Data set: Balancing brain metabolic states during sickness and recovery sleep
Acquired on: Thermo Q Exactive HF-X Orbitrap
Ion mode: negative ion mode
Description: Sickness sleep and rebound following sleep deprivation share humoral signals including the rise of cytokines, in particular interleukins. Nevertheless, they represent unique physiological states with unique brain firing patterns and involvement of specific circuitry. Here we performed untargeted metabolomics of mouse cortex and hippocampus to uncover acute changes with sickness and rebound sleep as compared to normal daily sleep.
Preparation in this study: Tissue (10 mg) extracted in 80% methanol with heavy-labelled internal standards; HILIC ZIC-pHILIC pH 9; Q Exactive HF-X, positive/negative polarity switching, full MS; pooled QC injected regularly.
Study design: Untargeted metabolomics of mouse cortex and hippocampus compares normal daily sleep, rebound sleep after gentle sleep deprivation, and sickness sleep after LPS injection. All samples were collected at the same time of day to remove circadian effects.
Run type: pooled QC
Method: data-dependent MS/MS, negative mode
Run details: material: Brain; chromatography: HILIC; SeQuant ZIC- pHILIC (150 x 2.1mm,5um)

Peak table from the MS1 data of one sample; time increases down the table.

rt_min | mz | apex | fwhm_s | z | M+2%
22.58 | 96.9695 | 2.0e6 | 42 | - | -
22.58 | 106.0409 | 1.6e6 | 4 | - | -
22.58 | 161.9134 | 1.6e6 | 13 | - | -
22.58 | 83.0250 | 6.3e5 | 4 | - | -
22.60 | 151.0399 | 1.0e6 | 45 | - | -
22.61 | 94.9805 | 7.1e6 | 8 | - | -
22.61 | 101.0607 | 4.9e6 | 11 | - | -
22.61 | 85.0294 | 1.1e6 | 7 | - | -
22.63 | 128.0352 | 4.9e6 | 5 | - | -
22.63 | 165.0406 | 6.3e5 | 46 | - | -
22.64 | 87.0450 | 4.2e6 | 3 | - | -
22.67 | 128.0351 | 5.8e6 | 9 | - | -
22.67 | 219.1752 | 3.7e6 | 23 | - | -
22.67 | 174.0406 | 2.8e6 | 6 | - | -
22.67 | 106.0409 | 1.6e6 | 4 | - | -
22.69 | 94.9805 | 7.1e6 | 11 | - | -
22.69 | 93.0345 | 4.9e6 | 11 | - | -
22.69 | 121.0293 | 4.9e6 | 23 | - | -
22.73 | 118.9180 | 7.5e5 | 9 | - | -
22.76 | 91.0220 | 5.8e6 | 23 | - | -
22.76 | 93.0345 | 4.8e6 | 3 | - | -
22.76 | 87.0450 | 4.1e6 | 8 | - | -
22.76 | 118.9267 | 7.2e5 | 7 | - | -
22.77 | 94.9805 | 7.1e6 | 3 | - | -
22.77 | 101.0606 | 4.8e6 | 18 | - | -
22.77 | 174.0406 | 2.8e6 | 4 | - | -
22.77 | 85.0294 | 1.2e6 | 16 | - | -
22.77 | 93.0012 | 8.4e5 | 11 | - | -
22.77 | 154.0872 | 5.6e5 | 54 | - | -
22.79 | 255.2328 | 3.2e6 | 28 | - | -
22.79 | 112.0515 | 2.8e6 | 25 | - | -
22.80 | 101.0606 | 4.7e6 | 3 | - | -
22.82 | 84.0090 | 1.7e6 | 24 | - | -
22.82 | 179.0559 | 7.7e5 | 5 | - | -
22.82 | 118.9267 | 7.2e5 | 27 | - | -
22.83 | 93.0344 | 4.7e6 | 8 | - | -
22.85 | 94.9805 | 6.9e6 | 3 | - | -
22.85 | 106.0409 | 1.6e6 | 3 | 1 | -
22.86 | 89.0243 | 2.0e6 | 5 | - | -
22.86 | 85.9995 | 5.9e5 | 29 | - | -
22.88 | 117.9285 | 2.9e6 | 10 | - | -
22.91 | 128.0351 | 5.4e6 | 10 | - | -
22.91 | 174.0405 | 2.9e6 | 7 | - | -
22.91 | 161.9135 | 1.4e6 | 35 | - | -
22.92 | 138.0195 | 4.1e6 | 61 | - | -
22.92 | 117.9285 | 2.9e6 | 5 | - | -
22.94 | 93.0344 | 5.0e6 | 12 | - | -
22.95 | 94.9805 | 7.1e6 | 12 | - | -
22.95 | 118.9180 | 7.1e5 | 19 | - | -
22.96 | 87.0450 | 4.1e6 | 9 | - | -
22.96 | 73.0294 | 3.0e6 | 18 | - | -
22.96 | 199.1702 | 1.0e6 | 39 | - | -
22.96 | 93.0012 | 8.4e5 | 10 | - | -
22.96 | 101.0243 | 6.3e5 | 51 | - | -
22.98 | 171.1389 | 1.8e6 | 31 | - | -
22.99 | 128.0352 | 5.0e6 | 5 | - | -
22.99 | 89.0243 | 2.1e6 | 24 | - | -
22.99 | 85.0294 | 1.2e6 | 10 | - | -
22.99 | 112.9855 | 8.2e5 | 4 | - | -
23.02 | 121.0293 | 4.6e6 | 6 | - | -
23.04 | 101.0607 | 4.8e6 | 7 | - | -
23.05 | 115.0763 | 5.7e6 | 5 | - | -
23.10 | 115.0764 | 5.9e6 | 5 | - | -
23.10 | 166.9936 | 1.5e6 | 8 | - | -
23.11 | 94.9805 | 7.1e6 | 8 | - | -
23.11 | 91.0220 | 5.6e6 | 6 | - | -
23.11 | 87.0451 | 4.1e6 | 17 | - | -
23.11 | 255.2328 | 3.0e6 | 9 | - | -
23.12 | 117.9285 | 2.9e6 | 7 | - | -
23.12 | 112.0516 | 2.6e6 | 7 | - | -
23.14 | 91.0220 | 5.7e6 | 7 | - | -
23.14 | 115.0764 | 5.5e6 | 4 | - | -
23.14 | 121.0293 | 4.7e6 | 20 | - | -
23.15 | 143.1076 | 3.8e6 | 8 | - | -
23.15 | 166.9935 | 1.6e6 | 5 | - | -
23.17 | 128.0352 | 4.8e6 | 9 | - | -
23.18 | 101.0607 | 4.8e6 | 6 | - | -
23.18 | 165.0407 | 6.1e5 | 46 | - | -
23.24 | 96.9695 | 1.9e6 | 8 | - | -
23.24 | 84.0090 | 1.7e6 | 50 | - | -
23.24 | 85.9995 | 5.8e5 | 43 | - | -
23.28 | 194.9056 | 1.1e6 | 41 | - | -
23.30 | 87.0450 | 3.9e6 | 5 | - | -
23.30 | 117.9285 | 2.9e6 | 11 | - | -
23.30 | 166.9935 | 1.6e6 | 12 | - | -
23.30 | 93.0012 | 8.7e5 | 19 | - | -
23.31 | 128.0352 | 4.9e6 | 3 | - | -
23.31 | 174.0406 | 3.0e6 | 8 | - | -
23.31 | 112.0515 | 2.6e6 | 15 | - | -
23.31 | 106.0409 | 2.4e6 | 3 | 1 | -
23.31 | 118.9180 | 6.5e5 | 10 | - | -
23.36 | 219.1752 | 3.7e6 | 15 | - | -
23.37 | 118.9267 | 7.4e5 | 40 | - | -
23.39 | 87.0450 | 4.0e6 | 4 | - | -
23.39 | 96.9695 | 1.9e6 | 9 | - | -
23.40 | 128.0351 | 5.2e6 | 17 | - | -
23.40 | 93.0344 | 4.9e6 | 20 | - | -
23.40 | 121.0293 | 4.9e6 | 11 | - | -
23.40 | 112.0515 | 2.7e6 | 25 | - | -
23.40 | 93.0012 | 7.9e5 | 11 | - | -
